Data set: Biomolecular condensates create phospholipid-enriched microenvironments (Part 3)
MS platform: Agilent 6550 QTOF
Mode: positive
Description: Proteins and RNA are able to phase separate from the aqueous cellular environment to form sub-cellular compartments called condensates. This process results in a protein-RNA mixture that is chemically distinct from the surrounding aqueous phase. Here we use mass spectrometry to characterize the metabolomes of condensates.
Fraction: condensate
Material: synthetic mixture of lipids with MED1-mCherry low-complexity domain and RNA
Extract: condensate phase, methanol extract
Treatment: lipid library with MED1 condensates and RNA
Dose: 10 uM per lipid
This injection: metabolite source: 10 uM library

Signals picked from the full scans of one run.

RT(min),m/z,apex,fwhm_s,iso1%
1.96,155.070,1.6e4,17,-
1.96,203.104,1.6e4,22,-
1.96,286.240,1.5e4,28,-
1.96,267.159,1.5e4,30,-
1.96,277.250,1.5e4,29,-
1.96,111.044,1.5e4,28,-
1.96,329.270,1.5e4,29,-
1.96,199.096,1.4e4,26,-
1.96,219.104,1.3e4,27,-
1.96,492.390,1.3e4,12,-
1.96,255.124,1.3e4,30,-
1.96,335.231,1.3e4,25,-
1.96,153.091,1.3e4,27,-
1.96,249.109,1.1e4,27,-
1.96,265.252,1.1e4,22,-
1.96,302.197,1.1e4,23,-
1.96,235.169,1.1e4,25,-
1.96,388.305,1.1e4,25,-
1.96,372.239,1.0e4,27,-
1.96,629.152,1.0e4,5,-
1.96,367.320,9.6e3,24,-
1.96,219.173,9.6e3,24,-
1.96,242.180,9.5e3,15,-
1.97,269.247,3.8e4,25,-
1.97,227.199,3.1e4,32,-
1.97,297.242,3.1e4,68,-
1.97,255.231,3.1e4,25,-
1.97,391.284,3.1e4,36,-
1.97,207.065,2.7e4,51,-
1.97,173.083,2.7e4,23,-
1.97,285.242,2.6e4,22,-
1.97,297.278,2.6e4,42,-
1.97,213.149,2.4e4,36,-
1.97,313.237,2.3e4,33,-
1.97,213.184,2.3e4,37,-
1.97,239.154,2.3e4,18,-
1.97,432.239,2.3e4,37,-
1.97,149.060,2.2e4,26,-
1.97,299.223,2.1e4,42,-
1.97,313.159,2.1e4,14,-
1.97,291.263,2.1e4,37,-
1.97,323.185,2.1e4,38,-
1.97,311.294,2.0e4,36,-
1.97,279.160,2.0e4,23,-
1.97,243.159,1.9e4,27,-
1.97,232.118,1.8e4,19,-
1.97,229.143,1.8e4,50,-
1.97,171.137,1.7e4,35,-
1.97,167.106,1.7e4,29,-
1.97,257.213,1.7e4,32,-
1.97,339.290,1.6e4,33,-
1.97,301.238,1.6e4,25,-
1.97,267.229,1.6e4,33,-
1.97,183.101,1.5e4,34,-
1.97,181.122,1.5e4,28,-
1.97,95.085,1.5e4,42,-
1.97,211.169,1.4e4,25,-
1.97,253.179,1.4e4,27,-
1.97,97.064,1.4e4,30,-
1.97,209.188,1.3e4,16,-
1.97,220.142,1.3e4,28,-
1.97,328.287,1.3e4,31,-
1.97,232.155,1.3e4,15,-
1.97,256.263,1.3e4,17,-
1.97,332.183,1.3e4,4,-
1.97,363.362,1.3e4,25,-
1.97,165.090,1.3e4,26,-
1.97,214.181,1.2e4,27,-
1.97,266.176,1.2e4,6,-
1.97,249.221,1.2e4,27,-
1.97,370.333,1.2e4,32,-
1.97,205.086,1.2e4,22,-
1.97,195.102,1.2e4,20,-
1.97,269.139,1.1e4,20,-
1.97,288.209,1.1e4,6,-
1.97,185.117,1.1e4,22,-
1.97,191.105,1.1e4,25,-
1.97,369.302,1.1e4,24,-
1.97,274.202,1.1e4,23,-
1.97,179.107,1.1e4,23,-
1.97,269.176,1.0e4,22,-
1.97,261.241,1.0e4,14,-
1.97,327.078,1.0e4,12,-
1.97,283.188,1.0e4,24,-
1.97,386.328,9.9e3,28,-
1.97,399.344,9.8e3,25,-
1.97,200.129,9.8e3,11,-
1.97,157.086,9.7e3,18,-
1.97,298.200,9.7e3,24,-
1.97,213.113,9.6e3,22,-
1.97,261.134,9.5e3,9,-
1.97,145.097,9.1e3,12,-
1.97,400.342,9.1e3,21,-
1.99,353.233,3.5e4,64,-
1.99,227.164,3.2e4,35,-
1.99,230.175,2.9e4,37,-
1.99,283.226,2.8e4,64,-
1.99,327.289,2.4e4,41,-
1.99,271.190,2.4e4,41,-
1.99,272.222,2.2e4,25,-
1.99,285.207,2.2e4,44,-
1.99,257.175,2.2e4,34,-
1.99,271.226,2.1e4,31,-
1.99,309.171,2.1e4,41,-
1.99,355.320,2.0e4,38,-
1.99,342.226,2.0e4,34,-
1.99,267.195,1.8e4,43,-
1.99,327.254,1.8e4,37,-
1.99,349.346,1.8e4,24,-
1.99,934.641,1.7e4,39,-
1.99,314.271,1.7e4,29,-
1.99,251.193,1.7e4,15,-
1.99,341.270,1.7e4,33,-
1.99,223.168,1.6e4,33,-
1.99,355.286,1.6e4,33,-
1.99,258.207,1.5e4,23,-
1.99,199.133,1.5e4,30,-
1.99,259.156,1.4e4,29,-
1.99,169.086,1.4e4,28,-
1.99,215.127,1.4e4,21,-
1.99,109.101,1.4e4,33,-
1.99,225.184,1.4e4,30,-
1.99,302.237,1.3e4,28,-
1.99,300.256,1.3e4,30,-
1.99,197.117,1.3e4,30,-
1.99,353.305,1.3e4,30,-
1.99,243.196,1.3e4,27,-
1.99,338.234,1.3e4,22,-
1.99,301.207,1.3e4,30,-
1.99,357.295,1.2e4,31,-
1.99,281.209,1.2e4,29,-
1.99,121.051,1.2e4,30,-
1.99,197.153,1.2e4,28,-
1.99,256.163,1.2e4,11,-
1.99,353.340,1.2e4,26,-
1.99,198.185,1.1e4,21,-
1.99,289.248,1.1e4,11,-
1.99,305.270,1.1e4,24,-
1.99,360.274,1.0e4,23,-
1.99,216.125,1.0e4,10,-
1.99,187.095,1.0e4,26,-
1.99,427.378,1.0e4,26,-
1.99,374.290,1.0e4,24,-
1.99,123.044,9.8e3,22,-
1.99,270.170,9.7e3,23,-
1.99,155.105,9.4e3,16,-
2.00,312.190,3.7e4,41,-
2.00,241.182,3.2e4,27,-
2.00,212.164,3.1e4,38,-
2.00,299.258,2.7e4,39,-
2.00,283.263,2.6e4,61,-
2.00,172.097,2.5e4,50,-
2.00,311.256,2.5e4,55,-
2.00,325.273,2.0e4,40,-
2.00,217.107,1.7e4,20,-
2.00,253.215,1.7e4,40,-
2.00,369.336,1.6e4,31,-
2.00,330.263,1.4e4,31,-
2.00,163.075,1.4e4,29,-
2.00,372.316,1.4e4,30,-
2.00,383.352,1.3e4,27,-
2.00,346.258,1.3e4,24,-
2.00,275.163,1.2e4,25,-
2.00,186.113,1.2e4,14,-
2.00,256.193,1.2e4,14,-
2.00,358.297,1.1e4,15,-
2.00,241.145,1.1e4,27,-
2.00,295.262,1.1e4,22,-
2.00,706.453,1.1e4,27,-
2.00,385.328,1.1e4,26,-
2.00,193.122,1.0e4,22,-
2.00,332.243,1.0e4,20,-
2.00,583.414,9.3e3,19,-
2.00,384.349,8.8e3,9,-
2.00,367.357,8.6e3,22,-
2.00,398.364,8.5e3,15,-
2.02,341.305,2.4e4,42,-
2.02,267.124,2.0e4,41,-
2.02,416.216,1.6e4,38,-
2.02,346.010,1.4e4,26,-
2.02,239.199,1.2e4,27,-
2.02,309.279,1.1e4,27,-
2.02,322.295,1.1e4,24,-
2.02,281.174,1.0e4,23,-
2.02,185.153,9.1e3,24,-
2.04,312.211,2.9e4,41,-
2.04,89.070,1.8e4,29,-
2.04,341.196,1.7e4,35,-
2.04,265.181,1.5e4,30,-
2.04,301.141,1.3e4,11,-
2.04,214.121,1.1e4,4,-
2.04,569.436,1.0e4,26,-
2.04,254.142,1.0e4,23,-
2.04,397.368,9.4e3,23,-
2.04,411.383,9.2e3,17,-
2.04,337.315,9.1e3,20,-
2.04,252.125,8.9e3,21,-
2.04,225.114,8.4e3,9,-
2.06,148.060,2.9e4,15,-
2.06,328.212,1.7e4,34,-
2.06,935.644,1.1e4,27,-
2.06,414.286,9.5e3,20,-
2.07,114.091,3.1e4,19,-
2.07,832.636,1.6e4,16,53
2.07,210.115,1.5e4,33,-
2.07,383.983,1.4e4,23,-
2.07,354.286,1.3e4,29,-
2.07,243.123,1.2e4,33,-
2.07,536.416,1.2e4,15,-
2.07,381.335,8.8e3,16,-
2.09,250.130,2.0e4,27,-
2.09,367.991,1.2e4,20,-
2.10,585.430,1.4e4,30,-
2.10,186.076,1.2e4,22,-
2.10,656.530,9.0e3,11,-
2.10,298.244,8.7e3,9,-
2.10,280.255,8.6e3,11,-
2.10,729.591,7.6e3,9,-
2.12,810.560,1.6e4,15,-
2.12,256.123,1.0e4,15,-
2.12,166.096,9.2e3,5,-
2.12,234.098,8.2e3,12,-
2.12,395.388,7.7e3,13,-
2.12,628.500,7.2e3,6,-
2.12,217.082,7.0e3,9,-
2.14,732.547,1.1e4,10,-
2.14,170.082,9.0e3,12,-
2.14,461.363,8.9e3,14,-
2.14,296.204,7.3e3,11,-
2.14,414.358,6.4e3,11,-
2.15,220.169,3.8e4,37,-
2.15,202.108,9.4e3,10,-
2.15,344.209,9.0e3,12,-
2.15,196.135,8.3e3,19,-
2.15,686.542,7.2e3,6,-
2.15,411.374,7.0e3,8,-
2.15,425.400,6.8e3,4,-
2.17,904.693,2.9e4,17,53
2.17,331.281,1.2e4,17,-
2.19,700.557,1.2e4,18,-
2.19,344.280,1.0e4,14,-
2.20,176.092,9.7e3,12,-
2.20,313.984,9.3e3,6,-
2.22,122.096,2.0e4,40,-
2.22,359.316,1.5e4,20,-
2.22,358.298,8.4e3,10,-
2.22,376.342,8.0e3,8,-
2.22,580.442,6.8e3,8,-
2.24,521.164,3.6e4,9,26
2.24,790.589,2.5e4,21,48
2.24,224.165,1.9e4,31,-
2.24,158.082,1.8e4,14,-
2.24,543.146,1.2e4,7,-
2.24,922.010,8.2e3,16,-
2.24,273.208,7.9e3,6,-
2.24,230.117,7.5e3,7,-
2.24,384.348,6.7e3,7,-
2.25,502.193,1.9e4,11,-
2.25,64.015,9.1e3,11,-
2.27,410.267,3.8e4,10,21
2.27,766.543,2.9e4,27,-
2.27,764.544,2.3e4,10,52
2.27,393.241,1.8e4,8,-
2.27,192.175,1.7e4,12,-
2.27,191.092,1.3e4,17,-
2.29,317.057,3.8e4,34,-
2.29,745.500,2.8e4,10,55
2.29,512.299,2.8e4,10,-
2.29,775.551,2.6e4,11,53
2.29,467.277,2.4e4,9,-
2.29,449.266,2.1e4,9,-
2.29,494.288,2.1e4,9,-
2.29,589.519,2.0e4,11,44
2.29,563.504,2.0e4,10,47
2.29,575.195,1.7e4,7,-
2.29,652.419,1.5e4,8,-
2.29,797.531,1.3e4,6,-
2.29,738.528,1.3e4,7,-
2.29,747.516,1.3e4,8,-
2.29,749.532,1.3e4,7,75
2.29,425.269,1.2e4,6,-
2.29,724.519,1.2e4,8,-
2.29,111.053,1.1e4,12,-
2.29,419.256,1.1e4,7,-
2.29,833.517,9.3e3,5,-
2.29,174.076,7.7e3,6,-
2.29,100.075,6.6e3,6,-
2.30,485.288,1.3e4,7,-
2.30,134.081,1.1e4,15,-
2.30,721.506,8.6e3,14,-
2.32,508.303,3.1e4,16,31
2.32,168.011,3.1e4,13,-
2.32,372.347,2.4e4,10,-
2.32,222.148,1.7e4,27,-
2.32,285.133,1.3e4,32,-
2.32,767.557,1.3e4,7,-
2.32,346.346,1.1e4,14,-
2.32,173.056,1.1e4,7,-
2.32,344.229,1.1e4,8,-
2.32,369.254,8.6e3,25,-
2.32,388.256,7.9e3,5,-
2.32,553.278,7.2e3,5,-
2.34,304.300,2.7e4,16,-
2.34,318.315,2.0e4,14,-
2.34,227.128,1.8e4,35,-
2.34,644.495,1.2e4,22,-
2.34,358.332,9.9e3,5,-
2.34,221.173,9.3e3,7,-
2.35,344.317,2.1e4,7,-
2.35,234.185,1.7e4,8,-
2.35,330.302,1.4e4,6,-
2.35,611.259,1.2e4,8,-
2.37,245.138,3.5e4,15,-
2.37,290.284,2.8e4,15,-
2.37,209.165,2.3e4,13,-
2.37,223.119,1.9e4,13,-
2.37,264.195,1.5e4,35,-
2.40,503.457,1.6e4,4,-
2.42,368.255,3.6e4,45,-
2.42,170.117,3.5e4,24,-
2.42,196.169,3.2e4,31,-
2.42,326.378,3.0e4,4,-
2.42,208.135,1.7e4,31,-
2.42,198.149,1.5e4,19,-
2.44,340.356,3.2e4,5,-
2.44,206.190,2.6e4,7,-
2.45,292.225,2.5e4,6,-
2.48,948.720,2.2e4,11,-
2.53,788.606,2.0e4,4,-
2.55,816.641,2.6e4,16,-
2.57,288.181,3.3e4,28,-
2.58,312.201,2.9e4,18,-
2.58,432.239,2.1e4,22,-
2.62,307.300,2.8e4,28,-
2.63,172.097,2.2e4,7,-
2.63,285.207,2.0e4,15,-
2.63,236.127,2.0e4,5,-
2.65,241.180,3.0e4,36,-
2.65,271.191,2.2e4,19,-
2.65,114.055,2.2e4,15,-
2.65,257.176,2.1e4,18,-
2.65,277.251,2.1e4,17,-
2.65,342.228,2.0e4,13,-
2.65,239.154,2.0e4,8,-
2.65,203.106,1.9e4,12,-
2.67,254.175,3.1e4,36,-
2.67,291.265,2.8e4,29,-
2.67,222.121,2.0e4,6,-
2.68,279.160,2.4e4,18,-
2.70,263.234,2.3e4,22,-
2.72,236.098,2.3e4,18,-
2.72,213.185,2.3e4,18,-
2.73,237.222,3.5e4,26,-
2.75,177.092,2.6e4,16,-
2.75,213.149,2.3e4,19,-
2.75,223.120,1.9e4,6,-
2.77,860.667,3.5e4,19,-
2.77,351.226,2.6e4,17,-
2.77,370.260,1.8e4,13,-
2.78,307.202,1.9e4,8,-
2.80,245.100,2.3e4,7,-
2.80,992.746,1.8e4,5,-
2.82,236.165,2.2e4,18,-
2.83,89.070,2.6e4,10,-
2.90,292.201,3.7e4,31,-
2.92,321.324,2.8e4,39,-
2.92,331.057,2.5e4,143,-
2.92,326.214,2.3e4,19,-
2.92,354.240,2.0e4,7,-
2.92,279.218,1.7e4,7,-
2.93,351.237,2.9e4,31,-
2.93,209.168,2.8e4,26,-
2.93,149.034,2.6e4,29,-
2.95,269.223,2.0e4,19,-
2.95,307.311,1.8e4,10,-
2.96,89.073,2.8e4,152,-
3.01,140.065,2.5e4,12,-
3.05,307.212,2.1e4,31,-
3.05,236.176,2.0e4,21,-
3.06,790.591,3.6e4,33,-
3.06,59.068,1.9e4,19,-
3.10,904.693,3.5e4,21,54
3.11,901.238,2.0e4,42,-
3.18,177.099,3.2e4,30,-
3.21,170.128,3.4e4,29,-
3.23,236.108,2.3e4,29,-
3.28,266.222,3.8e4,30,-
3.28,190.102,2.7e4,29,-
3.31,213.194,1.8e4,6,-
3.38,268.113,3.4e4,8,-
3.41,834.616,2.7e4,27,-
3.43,170.119,3.5e4,38,-
3.43,177.088,2.4e4,95,-
3.43,232.123,1.9e4,7,-
3.49,716.525,2.9e4,54,-
3.49,291.267,2.1e4,7,-
3.49,744.555,2.0e4,11,-
3.51,948.719,3.5e4,24,57
3.53,292.191,2.4e4,123,-
3.54,209.158,2.2e4,104,-
